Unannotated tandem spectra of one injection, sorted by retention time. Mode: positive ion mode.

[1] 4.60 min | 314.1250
• 120.082 100
• 114.092 63
• 136.075 23
• 105.071 22
• 203.084 21
• 132.081 21
• 91.057 16
• 133.099 15
• 100.113 13
• 123.043 12
• 81.073 11
• 146.062 9
• 118.064 9
• 133.108 9

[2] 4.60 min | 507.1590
• 256.110 100
• 289.090 55
• 257.065 38
• 241.088 34
• 361.111 22
• 135.081 21
• 257.112 14
• 378.137 9
• 146.062 8
• 269.092 7
• 195.047 7
• 258.071 6
• 362.113 6
• 290.095 5

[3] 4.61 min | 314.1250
• 114.092 100
• 120.080 56
• 91.053 19
• 133.104 15
• 118.070 11
• 105.070 11
• 136.077 10
• 186.150 10
• 95.087 9
• 297.148 9
• 203.084 9
• 137.100 9
• 161.101 9
• 100.117 8

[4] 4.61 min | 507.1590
• 256.109 100
• 289.090 58
• 241.087 34
• 257.064 29
• 361.111 25
• 135.081 22
• 257.114 10
• 378.135 10
• 221.065 4
• 290.098 4
• 255.102 4
• 269.093 4
• 362.112 4

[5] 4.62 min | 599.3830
• 341.245 100
• 581.391 90
• 454.327 57
• 228.160 56
• 582.396 32
• 468.313 31
• 358.270 29
• 114.092 15
• 355.230 13
• 340.264 12
• 455.328 12
• 355.217 12
• 436.318 10
• 342.249 10

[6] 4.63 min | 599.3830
• 581.392 100
• 454.329 73
• 341.245 68
• 228.160 53
• 582.393 29
• 358.274 28
• 468.309 24
• 355.226 19
• 114.092 18
• 455.329 13
• 563.384 13
• 453.348 10
• 436.316 10
• 229.166 8

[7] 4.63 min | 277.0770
• 121.029 100
• 189.092 23
• 171.080 16
• 123.045 11
• 161.097 8
• 135.081 7
• 217.087 6
• 107.050 6
• 93.036 6
• 122.036 4

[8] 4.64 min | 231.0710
• 171.081 100
• 189.092 93
• 172.088 77
• 158.072 57
• 157.064 55
• 185.099 48
• 173.093 34
• 161.096 28
• 170.075 28
• 127.054 24
• 173.103 21
• 145.063 19
• 129.071 19
• 174.071 16

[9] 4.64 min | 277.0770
• 121.029 100
• 189.091 22
• 171.082 16
• 123.044 7
• 135.081 7
• 161.096 7
• 217.088 5
• 122.034 5
• 93.034 4
• 107.049 4

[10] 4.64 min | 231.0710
• 171.081 100
• 189.092 93
• 158.073 71
• 157.064 68
• 172.088 64
• 173.097 42
• 185.096 38
• 145.066 36
• 170.074 28
• 174.067 25
• 144.056 24
• 159.078 20
• 128.065 20
• 115.054 19

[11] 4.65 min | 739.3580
• 721.355 100
• 722.358 44
• 739.367 15

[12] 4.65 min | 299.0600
• 114.092 100
• 218.119 76
• 182.156 37
• 148.120 21
• 100.111 19
• 196.169 19
• 173.103 18
• 190.125 15
• 225.159 14
• 141.117 14
• 173.093 14
• 121.036 9
• 136.043 9
• 200.110 9

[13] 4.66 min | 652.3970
• 133.086 100
• 177.114 38
• 89.060 35
• 635.387 31
• 221.138 8
• 636.391 6
• 87.044 6
• 310.173 6
• 265.170 5
• 134.092 5

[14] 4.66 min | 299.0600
• 114.093 100
• 218.119 55
• 173.100 39
• 148.121 19
• 182.161 15
• 196.180 12
• 100.117 11
• 148.131 10
• 141.111 9
• 196.168 9
• 126.094 8
• 96.083 7
• 213.195 7
• 83.089 7

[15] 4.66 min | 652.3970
• 133.086 100
• 177.115 40
• 89.060 35
• 635.388 29
• 636.394 7
• 310.179 7
• 221.138 7
• 175.098 6
• 131.072 5
• 265.164 4
• 134.091 4
• 87.044 4

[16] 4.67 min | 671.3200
• 265.119 100
• 490.258 40
• 120.081 32
• 146.061 24
• 208.134 18
• 472.246 17
• 353.190 10
• 247.111 9
• 491.260 8
• 266.123 8
• 226.145 7
• 203.084 5
• 327.204 5
• 371.197 4

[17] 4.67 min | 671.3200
• 265.118 100
• 490.256 40
• 120.081 33
• 146.061 28
• 208.135 21
• 472.245 14
• 491.258 11
• 266.121 8
• 226.144 7
• 353.187 7
• 327.209 7
• 247.108 6
• 203.083 5
• 473.251 5

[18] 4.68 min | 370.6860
• 146.060 100
• 118.066 31
• 72.081 17
• 222.185 15
• 133.102 11
• 84.081 11
• 91.055 10
• 130.087 9
• 136.075 9
• 147.113 9
• 135.069 8
• 173.092 8
• 147.064 7
• 245.128 7

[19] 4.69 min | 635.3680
• 133.087 100
• 618.298 25
• 89.062 20
• 89.057 20
• 177.117 18
• 177.109 9
• 89.068 7
• 90.072 6
• 221.147 6
• 265.113 5
• 87.045 5
• 437.227 5
• 614.892 5

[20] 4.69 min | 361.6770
• 146.060 100
• 118.065 32
• 138.091 27
• 72.081 14
• 129.103 14
• 84.082 13
• 91.054 10
• 130.089 10
• 110.096 10
• 165.056 9
• 136.077 9
• 222.185 8
• 173.090 8
• 147.070 8

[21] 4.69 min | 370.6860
• 146.060 100
• 118.065 28
• 222.186 17
• 72.081 17
• 84.081 12
• 130.087 12
• 136.076 10
• 147.113 10
• 147.064 10
• 135.068 9
• 133.103 9
• 91.055 9
• 173.093 8
• 165.056 8

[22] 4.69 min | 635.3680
• 133.085 100
• 618.302 81
• 133.093 51
• 177.110 37
• 89.060 35
• 618.275 27
• 177.120 23
• 146.064 18
• 89.066 18
• 120.081 14
• 574.303 14
• 265.119 12
• 310.172 12
• 221.138 11

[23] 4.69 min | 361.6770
• 146.060 100
• 118.065 37
• 138.094 18
• 72.080 18
• 84.080 14
• 136.078 13
• 130.086 11
• 123.047 10
• 129.104 10
• 105.071 8
• 222.186 8
• 173.089 8
• 147.111 7
• 147.065 7

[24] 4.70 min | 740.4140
• 740.422 100
• 559.349 20
• 473.240 7
• 560.352 6
• 722.359 6
• 292.165 3
• 146.060 3
• 268.191 1
• 723.362 1
• 474.242 1
• 274.155 1

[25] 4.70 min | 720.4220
• 411.229 100
• 311.140 57
• 602.291 25
• 290.151 23
• 677.249 20

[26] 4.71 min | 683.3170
• 265.119 100
• 220.134 51
• 484.244 46
• 120.081 23
• 146.061 20
• 192.139 15
• 485.250 11
• 266.122 9
• 247.109 7
• 466.235 5

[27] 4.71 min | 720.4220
• 311.141 100
• 411.237 74
• 411.217 64
• 602.294 48
• 138.092 32
• 603.300 31

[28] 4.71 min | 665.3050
• 265.118 100
• 220.134 63
• 120.081 36
• 484.245 36
• 146.061 32
• 192.138 20
• 247.108 10
• 266.123 10
• 485.248 9
• 466.233 5

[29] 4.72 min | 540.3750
• 227.176 100
• 146.060 96
• 114.093 78
• 340.262 44
• 222.184 39
• 523.392 35
• 250.176 22
• 279.207 22
• 292.161 22
• 357.288 21
• 250.188 20
• 341.248 17
• 184.135 16
• 244.201 15

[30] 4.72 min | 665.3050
• 265.119 100
• 220.134 52
• 120.082 29
• 146.060 26
• 484.245 26
• 192.139 20
• 247.110 10
• 466.231 6
• 485.249 5
• 192.149 4

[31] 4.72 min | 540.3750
• 227.176 100
• 114.093 67
• 146.060 52
• 222.187 31
• 523.387 27
• 228.167 25
• 410.300 19
• 250.180 19
• 250.199 18
• 292.169 17
• 147.117 15
• 114.099 13
• 279.213 12
• 184.131 12

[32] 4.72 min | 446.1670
• 120.081 100
• 146.061 21
• 103.054 8
• 121.085 5

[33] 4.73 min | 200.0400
• 184.112 100
• 185.120 64
• 156.082 10
• 157.089 10
• 154.065 9
• 172.075 8
• 186.126 4

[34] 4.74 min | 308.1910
• 290.214 100
• 272.201 20
• 123.066 12
• 120.081 8
• 162.129 7
• 291.210 7
• 136.115 6
• 106.064 5
• 150.096 5

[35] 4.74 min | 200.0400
• 184.112 100
• 185.119 60
• 157.087 9
• 156.081 9
• 172.078 7
• 154.065 7

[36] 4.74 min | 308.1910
• 290.215 100
• 272.200 26
• 290.228 23
• 291.218 15
• 272.213 11
• 118.064 10
• 291.206 10
• 107.049 9
• 159.106 8
• 135.082 7
• 150.097 6
• 136.115 5
• 176.146 5
• 192.043 5

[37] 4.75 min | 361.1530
• 138.092 100
• 146.062 34
• 110.097 26
• 129.101 16
• 118.064 13
• 218.136 12
• 136.073 11
• 218.126 9
• 290.144 9
• 146.071 8
• 217.133 7
• 118.071 6
• 84.080 6
• 91.054 6

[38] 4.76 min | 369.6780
• 215.175 100
• 146.060 93
• 241.154 91
• 236.130 63
• 120.081 34
• 136.076 30
• 147.114 29
• 118.071 25
• 215.188 24
• 84.082 23
• 143.108 20
• 91.054 20
• 72.079 16
• 165.052 16

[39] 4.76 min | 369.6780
• 146.062 100
• 241.157 84
• 130.088 61
• 215.173 59
• 236.125 53
• 165.054 39
• 236.140 26
• 135.073 26
• 118.071 25
• 84.084 23
• 91.057 22
• 72.085 21
• 120.084 18
• 109.070 18

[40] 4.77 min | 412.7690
• 114.092 100
• 228.162 14
• 196.170 11
• 268.216 10
• 210.147 10
• 323.233 8
• 326.290 8
• 227.177 8
• 210.158 8
• 209.167 8
• 220.188 7
• 213.198 6
• 212.174 6
• 155.131 5

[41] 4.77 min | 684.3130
• 265.119 100
• 503.250 75
• 239.141 37
• 211.146 30
• 146.062 26
• 120.081 25
• 504.256 18
• 384.195 18
• 266.121 14
• 247.110 8
• 485.247 8
• 358.218 5
• 336.155 4

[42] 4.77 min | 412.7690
• 114.091 100
• 268.214 12
• 196.170 12
• 155.131 12
• 227.177 12
• 210.156 11
• 323.235 11
• 326.279 10
• 209.169 9
• 220.188 9
• 268.715 8
• 228.162 7
• 212.173 5
• 115.098 5

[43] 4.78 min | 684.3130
• 265.119 100
• 503.250 71
• 239.141 32
• 146.061 23
• 211.146 23
• 120.081 19
• 384.195 16
• 504.257 14
• 266.121 10
• 485.247 6
• 120.087 6
• 358.213 5
• 240.146 5

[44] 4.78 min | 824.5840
• 824.586 100
• 806.582 2
• 807.576 1

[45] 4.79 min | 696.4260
• 133.086 100
• 177.113 48
• 679.413 38
• 89.059 34
• 221.139 12
• 265.164 8
• 680.412 8
• 175.096 5
• 353.218 5
• 309.191 5
• 134.089 4
• 178.115 4

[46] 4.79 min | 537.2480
• 452.182 100
• 279.136 62
• 259.108 48
• 520.245 36
• 259.147 28
• 367.165 20
• 453.187 19
• 243.117 12
• 70.066 10
• 227.119 9
• 260.113 9
• 214.124 9
• 521.248 7
• 260.152 7

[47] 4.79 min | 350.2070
• 114.063 100
• 341.245 86
• 241.169 82
• 291.137 77
• 333.165 77
• 114.103 75
• 290.207 74
• 247.140 68
• 156.082 68
• 196.173 61
• 322.259 60
• 149.054 58
• 188.077 58
• 204.138 58

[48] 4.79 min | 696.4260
• 133.086 100
• 177.114 50
• 679.414 42
• 89.060 32
• 221.140 13
• 680.415 11
• 265.166 8
• 175.099 7
• 309.196 6

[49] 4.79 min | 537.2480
• 452.182 100
• 279.134 58
• 259.109 56
• 537.256 44
• 520.247 32
• 259.146 28
• 453.186 23
• 367.168 21
• 70.065 11
• 214.123 11
• 227.119 10
• 521.247 10
• 408.195 9
• 243.114 9

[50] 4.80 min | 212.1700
• 130.125 100
• 95.086 70
• 196.110 49
• 182.097 37
• 83.088 18
• 197.122 14
• 93.072 12
• 67.055 11
• 196.122 11
• 71.049 11
• 55.057 10
• 69.072 9
• 197.113 9
• 170.101 7

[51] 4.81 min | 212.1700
• 130.123 100
• 95.086 99
• 196.121 33
• 182.098 26
• 196.109 23
• 67.056 20
• 83.083 14
• 69.077 14
• 197.125 14
• 93.071 12
• 143.067 10
• 170.098 10
• 197.116 9
• 112.117 8

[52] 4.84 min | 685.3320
• 265.119 100
• 504.270 56
• 120.081 28
• 240.160 22
• 146.060 22
• 486.261 15
• 505.274 13
• 266.122 11
• 222.149 10
• 247.109 9

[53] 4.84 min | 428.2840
• 114.092 100
• 228.160 44
• 245.187 10
• 279.208 10
• 227.176 8
• 166.123 6

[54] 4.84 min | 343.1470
• 120.081 100
• 133.103 17
• 136.077 12
• 103.055 11
• 146.062 11
• 105.072 10
• 118.066 8
• 91.055 8
• 151.110 7
• 121.085 7
• 165.056 7
• 146.095 5
• 109.103 5
• 194.151 5

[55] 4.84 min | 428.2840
• 114.091 100
• 228.160 41
• 245.186 11
• 279.209 10
• 166.123 8
• 184.132 7
• 227.176 7

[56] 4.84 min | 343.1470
• 120.082 100
• 133.103 15
• 103.056 11
• 146.062 11
• 91.055 9
• 118.067 7
• 105.071 7
• 165.055 6
• 136.074 6
• 151.113 5
• 123.046 5
• 194.155 5
• 109.101 4
• 146.096 4

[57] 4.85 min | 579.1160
• 331.081 100
• 332.085 13

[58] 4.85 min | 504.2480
• 120.081 100
• 146.060 43
• 265.120 19
• 194.154 17
• 247.109 11
• 240.162 10
• 133.103 10
• 222.151 9
• 151.113 9
• 121.085 5
• 212.168 4
• 247.117 4

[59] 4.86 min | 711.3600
• 694.478 100
• 411.224 94
• 556.272 50
• 146.060 27
• 581.389 21
• 301.160 21
• 274.156 18
• 567.416 16
• 412.228 16
• 468.309 14
• 592.309 14
• 693.364 13
• 129.100 12
• 228.160 11

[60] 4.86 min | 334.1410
• 120.081 100
• 133.102 12
• 105.070 12
• 103.055 11
• 136.078 11
• 91.054 9
• 146.061 9
• 118.065 8
• 194.156 7
• 165.058 6
• 123.047 5
• 146.097 5
• 121.085 5
• 217.098 4

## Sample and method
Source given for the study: cover crops
Preparation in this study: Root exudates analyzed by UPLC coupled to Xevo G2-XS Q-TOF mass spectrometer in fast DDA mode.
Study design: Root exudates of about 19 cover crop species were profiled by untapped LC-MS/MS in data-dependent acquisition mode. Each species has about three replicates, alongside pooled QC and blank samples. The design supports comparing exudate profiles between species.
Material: root exudate
Project: CoverCrop RootExudates LCMS/MS DDA
MassIVE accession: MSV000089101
